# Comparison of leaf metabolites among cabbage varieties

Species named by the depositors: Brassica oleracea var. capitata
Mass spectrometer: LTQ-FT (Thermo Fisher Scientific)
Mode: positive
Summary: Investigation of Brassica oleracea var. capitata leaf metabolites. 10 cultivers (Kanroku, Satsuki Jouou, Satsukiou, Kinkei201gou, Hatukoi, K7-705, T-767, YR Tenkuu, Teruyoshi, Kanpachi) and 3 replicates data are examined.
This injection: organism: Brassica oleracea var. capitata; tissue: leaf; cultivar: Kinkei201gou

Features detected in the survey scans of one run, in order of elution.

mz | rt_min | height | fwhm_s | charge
787.477 | 54.24 | 1.4e4 | 13 | -
1358.798 | 54.24 | 1.3e4 | 25 | -
601.416 | 54.24 | 9.6e3 | 14 | -
1127.553 | 54.24 | 8.4e3 | 7 | -
1088.524 | 54.24 | 7.3e3 | 12 | -
308.000 | 54.27 | 3.0e4 | 13 | -
282.277 | 54.27 | 2.0e4 | 20 | -
780.566 | 54.27 | 7.7e3 | 8 | -
1123.507 | 54.27 | 7.3e3 | 46 | -
716.568 | 54.30 | 1.4e4 | 22 | -
1442.403 | 54.30 | 8.0e3 | 29 | -
1125.544 | 54.30 | 7.9e3 | 46 | -
309.998 | 54.33 | 2.6e4 | 30 | -
749.521 | 54.33 | 1.0e4 | 22 | -
768.554 | 54.36 | 1.4e4 | 22 | -
539.624 | 54.36 | 1.3e4 | 27 | -
866.600 | 54.36 | 8.4e3 | 16 | -
810.437 | 54.36 | 8.0e3 | 36 | -
998.289 | 54.36 | 7.9e3 | 46 | -
269.814 | 54.44 | 1.0e4 | 24 | -
282.282 | 54.44 | 7.7e3 | 15 | -
235.173 | 54.46 | 1.5e4 | 6 | -
932.544 | 54.46 | 1.4e4 | 17 | -
686.484 | 54.46 | 1.1e4 | 43 | -
282.273 | 54.46 | 1.0e4 | 13 | -
1101.633 | 54.46 | 7.9e3 | 46 | -
308.000 | 54.49 | 3.5e4 | 7 | -
585.452 | 54.49 | 1.8e4 | 17 | -
236.186 | 54.49 | 1.3e4 | 15 | -
628.500 | 54.49 | 1.1e4 | 17 | -
496.421 | 54.49 | 1.0e4 | 30 | -
382.029 | 54.52 | 2.5e4 | 18 | -
235.165 | 54.52 | 1.5e4 | 36 | -
235.173 | 54.52 | 1.4e4 | 25 | -
380.025 | 54.52 | 9.0e3 | 20 | -
1445.411 | 54.52 | 8.0e3 | 23 | -
931.540 | 54.55 | 2.5e4 | 20 | -
926.563 | 54.55 | 1.2e4 | 10 | -
378.049 | 54.58 | 9.0e3 | 30 | -
842.673 | 54.60 | 2.6e4 | 50 | -
845.692 | 54.60 | 1.4e4 | 48 | -
802.560 | 54.60 | 1.2e4 | 65 | -
924.272 | 54.60 | 1.1e4 | 39 | -
1140.584 | 54.60 | 9.7e3 | 22 | -
376.021 | 54.63 | 1.5e4 | 43 | -
377.034 | 54.63 | 1.2e4 | 14 | -
1294.760 | 54.63 | 8.5e3 | 34 | -
1443.403 | 54.63 | 8.0e3 | 10 | -
1164.651 | 54.63 | 7.9e3 | 15 | -
1372.379 | 54.69 | 9.6e3 | 46 | -
584.473 | 54.72 | 8.8e3 | 23 | -
610.296 | 54.72 | 7.5e3 | 17 | -
871.552 | 54.75 | 1.5e4 | 19 | -
1139.618 | 54.75 | 1.3e4 | 17 | 1
710.484 | 54.75 | 1.0e4 | 17 | -
738.507 | 54.75 | 9.4e3 | 5 | -
997.763 | 54.75 | 9.1e3 | 11 | -
844.689 | 54.78 | 2.7e4 | 39 | -
873.581 | 54.78 | 2.4e4 | 115 | -
380.038 | 54.78 | 1.7e4 | 14 | -
1121.733 | 54.78 | 9.0e3 | 50 | -
541.281 | 54.78 | 8.7e3 | 19 | -
641.271 | 54.78 | 8.7e3 | 32 | -
934.648 | 54.81 | 3.3e4 | 24 | 1
495.114 | 54.81 | 3.2e4 | 17 | -
378.018 | 54.81 | 1.2e4 | 14 | -
1088.520 | 54.81 | 7.8e3 | 25 | 1
237.187 | 54.81 | 7.4e3 | 66 | -
266.232 | 54.84 | 1.1e4 | 23 | -
872.527 | 54.84 | 1.1e4 | 41 | -
925.273 | 54.84 | 8.9e3 | 23 | -
1065.639 | 54.84 | 7.4e3 | 28 | -
469.354 | 54.87 | 2.4e4 | 128 | -
824.544 | 54.87 | 1.7e4 | 78 | 1
939.602 | 54.87 | 1.1e4 | 24 | -
215.852 | 54.87 | 7.8e3 | 12 | -
843.676 | 54.90 | 1.3e4 | 60 | -
1140.572 | 54.90 | 9.8e3 | 24 | -
732.464 | 54.93 | 8.2e3 | 11 | -
377.048 | 54.95 | 9.2e3 | 16 | -
1124.796 | 54.95 | 8.2e3 | 21 | -
382.029 | 55.07 | 5.2e4 | 17 | -
380.022 | 55.07 | 3.9e4 | 12 | -
379.034 | 55.07 | 3.4e4 | 12 | -
269.813 | 55.07 | 1.9e4 | 15 | -
818.870 | 55.07 | 1.4e4 | 14 | -
818.898 | 55.10 | 2.5e4 | 6 | -
1495.839 | 55.10 | 2.3e4 | 26 | -
236.180 | 55.10 | 2.0e4 | 85 | -
311.001 | 55.12 | 5.2e4 | 6 | -
1104.706 | 55.12 | 2.7e4 | 23 | -
570.325 | 55.12 | 2.4e4 | 17 | -
640.287 | 55.12 | 2.4e4 | 25 | -
610.231 | 55.12 | 1.5e4 | 13 | -
551.331 | 55.12 | 9.7e3 | 16 | -
1360.762 | 55.15 | 5.6e4 | 26 | 2
810.842 | 55.15 | 4.9e4 | 11 | -
641.271 | 55.15 | 4.5e4 | 20 | -
541.616 | 55.15 | 4.1e4 | 11 | -
376.021 | 55.15 | 3.7e4 | 8 | -
378.018 | 55.15 | 3.3e4 | 16 | -
811.339 | 55.15 | 2.4e4 | 9 | -
1080.220 | 55.15 | 2.2e4 | 17 | 3
579.271 | 55.15 | 2.1e4 | 25 | -
1102.636 | 55.15 | 1.9e4 | 41 | -
235.173 | 55.15 | 1.7e4 | 18 | -
540.965 | 55.15 | 1.3e4 | 9 | -
1101.556 | 55.15 | 9.6e3 | 35 | -
1114.554 | 55.18 | 4.5e4 | 26 | 2
818.397 | 55.18 | 2.8e4 | 19 | -
1102.621 | 55.18 | 2.4e4 | 30 | -
1081.222 | 55.18 | 2.2e4 | 11 | -
818.371 | 55.18 | 2.0e4 | 14 | -
223.477 | 55.18 | 1.6e4 | 13 | -
812.923 | 55.18 | 1.3e4 | 13 | -
307.989 | 55.18 | 1.1e4 | 8 | -
311.992 | 55.20 | 2.9e4 | 29 | -
310.994 | 55.20 | 1.4e4 | 16 | -
309.986 | 55.23 | 1.1e4 | 14 | -
812.379 | 55.23 | 7.5e3 | 16 | -
267.950 | 55.26 | 3.6e4 | 6 | -
312.998 | 55.26 | 3.2e4 | 10 | -
313.991 | 55.26 | 2.1e4 | 10 | -
308.997 | 55.26 | 1.8e4 | 16 | -
835.413 | 55.26 | 1.4e4 | 78 | -
810.329 | 55.26 | 1.0e4 | 8 | -
1125.542 | 55.26 | 7.6e3 | 36 | -
308.977 | 55.31 | 7.6e3 | 11 | -
307.989 | 55.33 | 2.0e4 | 12 | -
223.471 | 55.33 | 7.7e3 | 9 | -
610.273 | 55.38 | 2.6e4 | 9 | -
541.617 | 55.44 | 7.7e3 | 9 | -
309.986 | 55.54 | 1.5e4 | 20 | -
810.304 | 55.54 | 8.9e3 | 23 | -
626.346 | 55.57 | 1.4e4 | 20 | -
540.622 | 55.57 | 1.4e4 | 13 | -
265.955 | 55.59 | 3.4e4 | 8 | -
235.183 | 55.62 | 6.0e4 | 11 | -
312.998 | 55.62 | 5.6e4 | 22 | -
534.937 | 55.62 | 3.7e4 | 6 | -
834.912 | 55.62 | 3.6e4 | 11 | -
1361.216 | 55.62 | 1.8e4 | 12 | -
269.948 | 55.62 | 1.8e4 | 11 | -
810.978 | 55.62 | 1.6e4 | 6 | -
1124.652 | 55.62 | 1.6e4 | 19 | -
540.596 | 55.62 | 1.5e4 | 16 | -
570.828 | 55.62 | 1.5e4 | 31 | -
1363.274 | 55.62 | 1.4e4 | 12 | -
533.267 | 55.62 | 1.3e4 | 9 | -
1361.717 | 55.62 | 1.3e4 | 9 | -
611.301 | 55.62 | 1.1e4 | 16 | -
1335.875 | 55.62 | 1.0e4 | 13 | -
309.981 | 55.62 | 1.0e4 | 9 | -
811.942 | 55.62 | 9.9e3 | 25 | -
1218.521 | 55.62 | 8.8e3 | 23 | -
540.630 | 55.62 | 7.9e3 | 11 | -
1118.691 | 55.62 | 7.7e3 | 19 | -
810.329 | 55.70 | 9.2e3 | 19 | -
309.001 | 55.75 | 2.5e4 | 20 | -
608.275 | 55.75 | 1.8e4 | 54 | -
310.994 | 55.75 | 1.3e4 | 9 | -
267.949 | 55.77 | 1.8e4 | 20 | -
380.032 | 55.83 | 3.6e4 | 30 | -
811.902 | 55.85 | 3.1e4 | 16 | -
818.396 | 55.85 | 2.3e4 | 6 | -
818.871 | 55.85 | 1.2e4 | 11 | -
611.278 | 55.85 | 9.9e3 | 20 | -
811.877 | 55.88 | 2.0e4 | 26 | -
223.469 | 55.88 | 8.6e3 | 9 | -
579.270 | 55.90 | 1.5e4 | 29 | -
308.977 | 55.90 | 1.1e4 | 23 | -
611.264 | 55.93 | 1.3e4 | 19 | -
812.401 | 55.93 | 8.7e3 | 12 | -
1123.052 | 55.93 | 7.9e3 | 20 | -
818.369 | 56.01 | 1.9e4 | 20 | -
535.271 | 56.01 | 1.9e4 | 22 | -
1124.724 | 56.01 | 1.4e4 | 39 | -
541.616 | 56.01 | 9.4e3 | 12 | -
609.229 | 56.06 | 1.7e4 | 14 | -
1335.870 | 56.06 | 1.1e4 | 6 | -
1217.469 | 56.06 | 7.8e3 | 18 | -
609.238 | 56.08 | 6.0e4 | 22 | -
810.340 | 56.08 | 4.3e4 | 22 | -
541.282 | 56.08 | 3.2e4 | 11 | -
811.440 | 56.08 | 2.6e4 | 25 | -
309.986 | 56.08 | 1.9e4 | 8 | -
810.824 | 56.08 | 8.3e3 | 34 | -
1361.716 | 56.08 | 7.8e3 | 9 | -
818.899 | 56.19 | 2.1e4 | 12 | -
829.390 | 56.19 | 1.5e4 | 17 | -
613.276 | 56.19 | 7.9e3 | 20 | -
609.238 | 56.21 | 6.0e4 | 14 | -
810.340 | 56.21 | 5.0e4 | 9 | 2
312.998 | 56.21 | 4.0e4 | 34 | -
810.956 | 56.21 | 3.4e4 | 14 | -
377.041 | 56.21 | 2.0e4 | 17 | -
313.992 | 56.21 | 2.0e4 | 22 | -
626.345 | 56.21 | 1.5e4 | 34 | -
570.827 | 56.21 | 1.3e4 | 26 | -
380.032 | 56.24 | 3.4e4 | 12 | -
